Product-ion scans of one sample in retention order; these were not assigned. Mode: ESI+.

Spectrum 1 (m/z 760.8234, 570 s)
158.965 (17), 184.079 (8), 216.890 (8), 216.922 (52), 218.922 (23), 226.952 (100), 284.917 (6), 298.190 (12), 336.932 (10), 352.868 (6), 352.901 (8), 354.887 (6), 362.932 (8), 363.923 (6), 378.922 (6), 419.270 (6), 420.877 (6), 425.082 (5)

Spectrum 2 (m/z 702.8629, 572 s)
158.963 (23), 200.949 (7), 226.950 (100), 227.954 (3), 278.939 (3), 294.915 (3), 325.199 (3), 327.225 (4), 362.904 (9), 362.932 (6), 364.892 (3), 419.222 (7), 419.254 (14), 420.257 (4), 645.305 (5), 645.352 (5), 646.375 (3), 700.572 (3)

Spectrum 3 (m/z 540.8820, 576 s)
135.003 (10), 158.966 (7), 200.952 (100), 201.949 (4), 226.955 (13), 236.240 (12), 256.258 (15), 257.266 (5), 264.271 (14), 266.246 (4), 266.279 (4), 270.980 (4), 283.273 (7), 284.295 (13), 311.283 (11), 334.986 (4), 336.913 (5), 522.496 (4)

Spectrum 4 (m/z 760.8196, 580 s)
134.995 (6), 158.964 (9), 174.952 (5), 200.913 (6), 200.955 (16), 216.923 (36), 218.921 (18), 226.918 (11), 226.950 (100), 228.960 (5), 294.921 (5), 336.937 (9), 352.874 (7), 352.906 (8), 354.899 (7), 420.882 (12), 422.868 (7), 503.364 (5)

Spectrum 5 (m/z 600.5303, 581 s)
135.004 (13), 149.133 (5), 158.937 (9), 158.967 (38), 190.924 (12), 192.908 (6), 200.952 (63), 216.915 (8), 226.950 (100), 260.897 (7), 270.979 (13), 294.934 (10), 319.221 (17), 325.000 (5), 326.898 (9), 533.489 (6), 598.619 (14), 600.530 (67)

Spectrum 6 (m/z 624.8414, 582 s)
158.967 (20), 200.955 (11), 216.925 (19), 218.922 (5), 226.953 (46), 311.289 (4), 340.360 (9), 354.885 (5), 393.908 (6), 415.979 (7), 476.001 (6), 477.985 (11), 540.005 (17), 557.954 (5), 558.030 (5), 621.916 (7), 622.030 (100), 623.031 (23)

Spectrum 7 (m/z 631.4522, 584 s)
135.001 (3), 151.076 (3), 158.965 (25), 200.952 (4), 216.924 (3), 226.950 (25), 264.079 (2), 301.190 (4), 319.147 (2), 362.895 (3), 375.249 (3), 562.517 (3), 563.338 (4), 563.460 (100), 564.467 (46), 565.462 (6), 629.467 (2), 629.521 (4)

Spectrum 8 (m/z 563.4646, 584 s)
158.964 (49), 196.082 (5), 200.953 (6), 208.210 (10), 216.930 (5), 226.953 (100), 264.271 (15), 265.255 (9), 270.909 (6), 292.291 (10), 327.066 (5), 542.479 (6), 560.487 (8), 561.388 (7), 561.471 (7), 563.459 (77)

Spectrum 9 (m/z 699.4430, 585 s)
158.965 (15), 161.021 (2), 200.949 (4), 226.952 (30), 293.184 (2), 294.908 (2), 294.938 (2), 356.265 (2), 362.932 (5), 563.292 (3), 563.326 (3), 563.464 (100), 564.314 (2), 564.464 (25), 565.406 (3), 565.471 (5), 575.510 (2), 631.545 (3)

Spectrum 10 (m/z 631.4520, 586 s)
158.964 (18), 200.948 (3), 226.900 (3), 226.951 (22), 273.177 (3), 301.218 (3), 346.274 (3), 355.392 (2), 374.307 (3), 562.523 (3), 563.306 (4), 563.338 (4), 563.465 (100), 564.368 (4), 564.470 (39), 565.464 (8), 566.483 (2), 629.477 (3)

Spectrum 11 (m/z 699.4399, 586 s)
135.009 (3), 158.925 (3), 158.966 (30), 159.972 (4), 226.952 (54), 294.936 (7), 362.922 (6), 378.913 (3), 430.912 (3), 505.454 (3), 561.476 (3), 563.460 (100), 564.322 (3), 564.456 (23), 565.355 (3), 565.470 (15), 696.562 (5), 697.520 (4)

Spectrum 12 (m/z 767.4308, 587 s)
158.965 (41), 218.929 (5), 226.951 (100), 227.951 (4), 294.940 (9), 362.929 (8), 428.186 (3), 430.924 (7), 437.222 (4), 563.458 (17)

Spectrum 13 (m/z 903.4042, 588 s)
144.061 (3), 158.931 (4), 158.964 (23), 200.956 (3), 226.954 (100), 228.959 (4), 270.976 (4), 294.902 (4), 294.943 (6), 336.898 (3), 362.927 (20), 429.966 (3), 430.905 (9), 532.858 (3), 563.426 (3), 685.461 (4), 686.442 (4), 686.479 (4)

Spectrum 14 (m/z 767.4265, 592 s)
158.964 (49), 175.129 (4), 216.923 (8), 225.019 (5), 226.949 (100), 227.950 (5), 294.944 (8), 308.949 (4), 336.922 (6), 362.923 (23), 410.910 (4), 430.913 (8), 441.370 (5), 492.975 (5), 551.337 (5), 563.459 (18), 564.459 (9), 684.598 (4)

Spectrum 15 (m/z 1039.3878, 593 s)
158.964 (18), 200.955 (5), 216.921 (5), 226.952 (100), 227.958 (4), 294.938 (15), 336.932 (6), 362.884 (4), 362.922 (17), 420.874 (4), 430.911 (16), 448.933 (4), 498.817 (3), 540.884 (4), 563.465 (5), 702.880 (4), 838.899 (3), 863.565 (3)

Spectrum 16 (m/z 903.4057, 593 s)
158.965 (25), 176.065 (3), 202.939 (3), 214.102 (3), 226.885 (7), 226.951 (100), 227.953 (6), 294.935 (12), 315.032 (3), 354.899 (4), 362.926 (13), 430.913 (13), 494.826 (3), 563.419 (3), 563.465 (5), 564.444 (5), 575.792 (3), 685.425 (6)

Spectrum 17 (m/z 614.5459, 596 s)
135.001 (5), 158.964 (6), 161.136 (4), 200.949 (5), 216.923 (14), 218.907 (4), 234.981 (4), 260.937 (4), 270.979 (4), 319.223 (4), 610.586 (4), 614.542 (100)

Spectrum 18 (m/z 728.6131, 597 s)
158.963 (3), 200.946 (2), 218.917 (3), 226.954 (3), 589.442 (3), 589.532 (2), 589.572 (2), 590.435 (2), 591.499 (1), 685.430 (100), 686.207 (3), 686.434 (46), 687.430 (12), 688.427 (2), 696.585 (3), 703.297 (2), 726.441 (2), 728.621 (6)

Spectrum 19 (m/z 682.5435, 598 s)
96.061 (11), 135.005 (21), 146.977 (9), 206.892 (8), 208.893 (10), 216.922 (23), 218.922 (18), 226.950 (41), 270.966 (13), 403.251 (9), 495.261 (14), 551.344 (23), 607.362 (11), 607.423 (10), 614.374 (9), 614.550 (100), 615.555 (77), 616.538 (14)

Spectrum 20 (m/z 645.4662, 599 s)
167.010 (7), 184.889 (6), 205.183 (6), 216.926 (10), 287.192 (10), 316.993 (6), 361.304 (6), 577.381 (11), 577.484 (100), 578.416 (17), 578.481 (55), 642.568 (6), 643.635 (6)

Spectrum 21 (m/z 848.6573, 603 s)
158.963 (32), 174.956 (6), 184.097 (6), 198.952 (7), 200.958 (20), 216.925 (8), 226.953 (100), 243.951 (7), 270.992 (8), 294.924 (7), 303.897 (6), 336.938 (7), 352.911 (6), 410.864 (6), 430.900 (6), 447.901 (6), 450.004 (7), 848.653 (61)

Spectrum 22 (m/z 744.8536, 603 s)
135.007 (5), 154.136 (4), 158.964 (8), 200.955 (100), 226.949 (18), 270.977 (13), 325.206 (7), 327.168 (4), 327.223 (8), 336.920 (28), 337.925 (5), 404.920 (7), 454.185 (5), 558.000 (4), 577.468 (5), 742.479 (4)

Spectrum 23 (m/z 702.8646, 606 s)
158.963 (29), 160.971 (2), 226.951 (100), 227.956 (9), 272.242 (2), 294.938 (13), 295.940 (3), 299.178 (3), 362.920 (10), 392.317 (2), 430.911 (3), 447.885 (2), 563.473 (2), 577.449 (2), 577.477 (4), 632.558 (2), 634.760 (2), 699.588 (2)

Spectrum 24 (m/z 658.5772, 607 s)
158.971 (11), 200.941 (9), 218.918 (7), 226.944 (8), 252.867 (7), 270.973 (6), 280.993 (6), 299.194 (17), 319.087 (5), 381.357 (6), 403.264 (14), 588.488 (9), 588.541 (11), 589.424 (5), 589.481 (14), 590.544 (8), 656.565 (6), 658.574 (100)

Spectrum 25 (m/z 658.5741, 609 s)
132.979 (4), 158.961 (8), 173.136 (5), 184.885 (4), 216.924 (15), 218.909 (6), 226.958 (23), 299.191 (20), 315.024 (5), 365.297 (4), 396.900 (4), 403.271 (9), 588.537 (8), 590.524 (7), 590.572 (7), 591.488 (16), 592.479 (5), 658.576 (100)

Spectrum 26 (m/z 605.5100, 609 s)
129.960 (5), 158.968 (13), 196.159 (5), 200.952 (56), 226.948 (16), 265.966 (6), 325.216 (5), 336.922 (13), 530.460 (4), 602.523 (4), 602.604 (4), 603.381 (5), 603.425 (9), 603.537 (4), 605.511 (100)

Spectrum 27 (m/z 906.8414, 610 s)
158.964 (14), 159.973 (2), 176.977 (2), 200.958 (4), 216.923 (5), 224.198 (2), 226.952 (100), 227.940 (3), 227.972 (5), 294.942 (17), 362.782 (3), 362.924 (29), 430.914 (19), 447.907 (2), 498.892 (7), 632.528 (3), 633.572 (3), 848.621 (2)

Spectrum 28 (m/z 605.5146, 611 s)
132.973 (3), 135.002 (4), 158.968 (6), 200.888 (4), 200.955 (36), 236.219 (4), 336.870 (4), 603.499 (4), 603.552 (8), 605.513 (100)

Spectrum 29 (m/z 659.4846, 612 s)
200.958 (2), 226.956 (3), 264.276 (4), 299.203 (3), 301.203 (5), 336.928 (2), 384.791 (2), 403.236 (2), 565.586 (2), 588.536 (4), 590.536 (4), 591.324 (4), 591.492 (100), 592.501 (36), 593.483 (7), 593.514 (8), 657.515 (2), 657.562 (3)

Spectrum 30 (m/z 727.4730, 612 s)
158.968 (3), 362.907 (3), 465.005 (2), 591.254 (2), 591.386 (8), 591.495 (100), 592.499 (41), 593.506 (6), 658.431 (2), 658.568 (10), 659.570 (7), 685.301 (3), 685.440 (38), 686.168 (3), 686.374 (5), 686.443 (14), 687.442 (4), 725.608 (3)

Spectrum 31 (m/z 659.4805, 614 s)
216.915 (1), 273.179 (2), 282.286 (1), 301.209 (8), 302.199 (1), 320.878 (1), 375.240 (1), 590.530 (1), 591.211 (1), 591.262 (1), 591.489 (100), 592.362 (2), 592.502 (41), 593.456 (4), 593.505 (13), 594.531 (1), 657.480 (1), 657.522 (1)

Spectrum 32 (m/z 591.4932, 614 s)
206.178 (5), 333.251 (6), 345.161 (5), 588.533 (9), 589.379 (10), 589.456 (5), 589.536 (11), 591.487 (100)

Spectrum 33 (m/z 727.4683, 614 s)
158.964 (5), 301.200 (1), 317.117 (1), 589.486 (1), 591.285 (1), 591.493 (100), 592.498 (42), 593.500 (10), 658.457 (1), 658.532 (2), 658.604 (1), 659.587 (1), 681.956 (1), 685.432 (16), 686.443 (7), 687.438 (5), 725.568 (2), 725.605 (2)

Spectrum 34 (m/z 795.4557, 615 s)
158.932 (8), 158.965 (100), 162.049 (3), 226.950 (57), 241.075 (3), 242.966 (3), 341.259 (3), 455.149 (3), 459.005 (3), 591.436 (7), 591.499 (29), 592.413 (4), 592.499 (18), 593.494 (4), 658.555 (4), 658.586 (5), 791.618 (4), 793.621 (3)

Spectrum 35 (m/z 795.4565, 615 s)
158.963 (100), 216.926 (7), 226.951 (66), 356.139 (5), 385.152 (6), 591.369 (5), 591.432 (11), 591.489 (34), 592.329 (6), 592.381 (6), 592.496 (26), 593.287 (5), 593.500 (9), 658.571 (6), 658.594 (8), 659.555 (5)

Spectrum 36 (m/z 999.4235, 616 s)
158.965 (10), 186.178 (1), 216.924 (2), 226.950 (100), 227.938 (4), 227.958 (4), 294.928 (13), 296.935 (1), 362.926 (9), 422.885 (1), 430.914 (2), 555.025 (1), 728.618 (2), 994.710 (2), 995.638 (1), 995.714 (4), 995.768 (2), 996.753 (2)

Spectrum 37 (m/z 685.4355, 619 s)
158.964 (15), 177.115 (5), 200.955 (17), 216.909 (6), 226.953 (20), 239.079 (5), 319.168 (5), 356.083 (11), 359.025 (6), 617.445 (7), 617.517 (22), 618.503 (7), 619.520 (5), 683.591 (6), 685.438 (100)

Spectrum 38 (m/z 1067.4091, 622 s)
158.933 (3), 158.965 (18), 226.951 (100), 227.944 (3), 265.974 (2), 294.941 (10), 299.030 (2), 362.927 (16), 364.940 (2), 382.994 (2), 430.909 (7), 478.867 (2), 566.866 (2), 591.490 (2), 730.522 (2), 749.021 (2), 862.678 (2), 996.737 (4)

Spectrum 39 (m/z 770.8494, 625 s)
158.964 (11), 162.016 (1), 163.022 (2), 204.061 (2), 226.951 (100), 227.947 (4), 294.938 (5), 298.025 (2), 325.207 (2), 355.266 (2), 362.926 (16), 430.907 (6), 591.514 (2), 632.496 (2), 632.565 (3), 704.523 (2), 704.593 (3), 705.589 (2)

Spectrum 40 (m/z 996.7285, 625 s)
158.966 (31), 200.961 (4), 226.908 (10), 226.951 (100), 227.959 (10), 270.979 (7), 284.925 (3), 294.937 (14), 326.858 (3), 336.920 (4), 362.930 (7), 420.878 (4), 430.923 (6), 495.424 (3), 592.869 (3), 685.431 (3), 994.724 (17), 996.740 (4)

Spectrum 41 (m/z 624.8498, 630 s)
158.964 (17), 200.955 (8), 216.920 (16), 226.944 (17), 239.257 (4), 331.959 (8), 340.331 (6), 349.968 (6), 455.997 (5), 477.952 (5), 477.996 (11), 498.962 (4), 540.008 (27), 558.020 (14), 621.466 (6), 621.884 (5), 622.030 (100), 623.035 (16)

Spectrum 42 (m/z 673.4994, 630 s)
120.995 (5), 135.005 (5), 158.962 (14), 184.083 (6), 200.952 (100), 204.996 (5), 226.950 (9), 336.915 (11), 336.951 (8), 388.110 (6), 605.307 (6), 605.515 (66), 606.508 (36), 607.473 (14)

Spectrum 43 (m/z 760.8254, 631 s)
106.949 (6), 158.962 (20), 191.032 (8), 200.951 (23), 216.922 (41), 218.917 (21), 221.149 (7), 226.954 (100), 270.976 (7), 286.051 (6), 336.927 (9), 352.891 (12), 362.899 (6), 362.932 (9), 421.903 (5), 430.914 (7), 437.204 (6), 689.578 (6)

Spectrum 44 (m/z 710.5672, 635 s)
132.980 (2), 175.140 (2), 200.945 (2), 216.925 (5), 226.947 (5), 327.791 (2), 506.191 (2), 551.303 (2), 642.389 (2), 642.576 (100), 643.450 (6), 643.584 (34), 644.396 (2), 644.557 (9), 644.592 (11), 645.583 (2), 646.565 (7), 663.471 (2)

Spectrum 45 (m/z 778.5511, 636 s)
158.964 (7), 200.955 (14), 216.924 (4), 226.920 (3), 226.953 (13), 286.970 (3), 323.970 (3), 336.922 (5), 472.684 (3), 577.213 (3), 642.306 (4), 642.578 (100), 643.461 (7), 643.512 (8), 643.586 (44), 644.485 (3), 644.584 (8), 646.572 (7)

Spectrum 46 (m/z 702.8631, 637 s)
158.962 (17), 176.065 (2), 200.951 (2), 226.952 (100), 227.955 (4), 228.935 (2), 294.938 (6), 362.854 (2), 362.890 (2), 362.928 (12), 430.896 (2), 430.920 (3), 432.962 (1), 633.550 (2), 642.577 (2)

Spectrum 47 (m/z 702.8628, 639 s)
129.978 (1), 158.965 (23), 200.950 (2), 226.951 (100), 227.938 (1), 227.963 (3), 294.938 (3), 335.188 (3), 362.925 (11), 363.926 (1), 430.898 (3), 442.225 (1), 633.478 (1), 645.454 (1)

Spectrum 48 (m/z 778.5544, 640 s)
158.966 (18), 200.954 (17), 216.921 (6), 226.953 (30), 270.984 (5), 298.968 (7), 405.911 (5), 621.410 (5), 642.487 (8), 642.574 (100), 643.453 (5), 643.578 (33), 644.579 (12), 646.583 (6)

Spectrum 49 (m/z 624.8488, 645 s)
158.940 (5), 158.966 (14), 200.952 (5), 206.969 (5), 216.919 (15), 218.922 (6), 226.953 (20), 236.228 (9), 237.239 (5), 311.289 (7), 331.948 (5), 373.971 (4), 475.984 (4), 477.988 (7), 539.998 (20), 621.909 (6), 622.026 (100), 623.041 (20)

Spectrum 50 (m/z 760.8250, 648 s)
158.959 (11), 172.034 (7), 190.941 (8), 200.949 (21), 216.924 (57), 218.925 (14), 226.950 (100), 228.960 (16), 270.976 (14), 284.993 (8), 294.935 (13), 351.913 (6), 352.859 (11), 352.900 (15), 354.901 (9), 362.926 (11), 430.914 (8), 621.522 (12)

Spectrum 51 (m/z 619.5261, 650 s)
110.108 (17), 158.966 (46), 200.944 (19), 208.967 (19), 226.945 (19), 236.236 (98), 254.248 (25), 288.946 (24), 290.908 (16), 411.969 (15), 455.971 (20), 477.977 (19), 539.892 (18), 540.012 (100), 557.968 (17), 558.031 (17), 616.586 (18), 619.521 (81)

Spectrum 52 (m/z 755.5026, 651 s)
158.961 (12), 176.064 (5), 226.940 (6), 268.943 (4), 294.936 (6), 327.224 (7), 403.242 (4), 619.520 (100), 620.523 (56), 621.529 (13), 621.590 (4), 686.524 (9), 686.602 (53), 687.614 (14), 688.602 (8), 689.613 (4), 711.367 (4), 713.380 (4)

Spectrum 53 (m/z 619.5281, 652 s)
146.003 (14), 206.922 (14), 226.957 (34), 236.233 (42), 254.248 (28), 274.942 (15), 348.984 (14), 353.928 (17), 393.957 (15), 393.978 (16), 455.980 (14), 475.992 (32), 478.000 (28), 539.990 (46), 541.001 (17), 558.013 (17), 616.561 (17), 619.528 (100)

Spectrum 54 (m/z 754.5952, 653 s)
158.967 (8), 181.183 (4), 226.950 (8), 270.978 (4), 276.936 (4), 280.992 (4), 528.219 (4), 619.366 (5), 619.425 (15), 619.522 (100), 620.534 (53), 621.466 (8), 621.538 (12), 686.425 (8), 686.596 (97), 687.613 (49), 688.602 (29), 689.625 (10)

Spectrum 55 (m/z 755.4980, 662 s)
158.966 (15), 226.952 (24), 270.977 (8), 362.926 (7), 371.253 (7), 618.573 (7), 619.335 (7), 619.367 (8), 619.526 (100), 620.503 (29), 620.538 (39), 621.527 (11), 622.533 (9), 685.408 (8), 686.604 (33), 687.611 (29), 688.596 (9), 689.640 (8)

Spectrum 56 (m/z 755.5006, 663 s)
134.018 (5), 158.963 (15), 200.952 (5), 226.947 (16), 329.234 (5), 335.243 (8), 362.922 (6), 619.345 (7), 619.423 (6), 619.523 (100), 620.433 (9), 620.527 (35), 621.536 (16), 686.550 (8), 686.608 (18), 687.592 (7), 688.605 (12), 689.629 (6)

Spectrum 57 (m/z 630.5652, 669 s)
120.003 (6), 135.005 (8), 158.956 (18), 200.947 (10), 222.982 (5), 226.954 (100), 250.257 (5), 270.979 (8), 612.492 (5)

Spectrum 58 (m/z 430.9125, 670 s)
156.988 (5), 158.939 (20), 158.964 (100), 159.972 (4), 226.951 (72)

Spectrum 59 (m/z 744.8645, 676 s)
135.002 (25), 135.987 (6), 158.965 (10), 200.952 (100), 204.060 (7), 226.956 (18), 268.960 (7), 269.993 (14), 270.974 (43), 271.975 (6), 336.928 (13), 337.922 (8), 377.211 (7), 404.917 (7), 674.595 (15), 675.563 (6), 675.630 (16), 742.641 (6)

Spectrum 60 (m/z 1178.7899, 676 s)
226.952 (70), 294.946 (20), 362.924 (32), 430.843 (6), 430.914 (100), 498.893 (24), 498.911 (26), 566.850 (16), 566.891 (37), 575.186 (6), 634.830 (10), 634.881 (25), 702.803 (8), 702.872 (19), 770.780 (7), 770.855 (11), 838.841 (13), 906.849 (8)

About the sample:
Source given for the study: animalia
MS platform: maXis
Preparation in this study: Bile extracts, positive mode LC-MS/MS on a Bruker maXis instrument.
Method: positive mode LC-MS/MS, maXis
Material: intestine
Data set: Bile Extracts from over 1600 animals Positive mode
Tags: Bile Acids, Animals, Bile Salts
MassIVE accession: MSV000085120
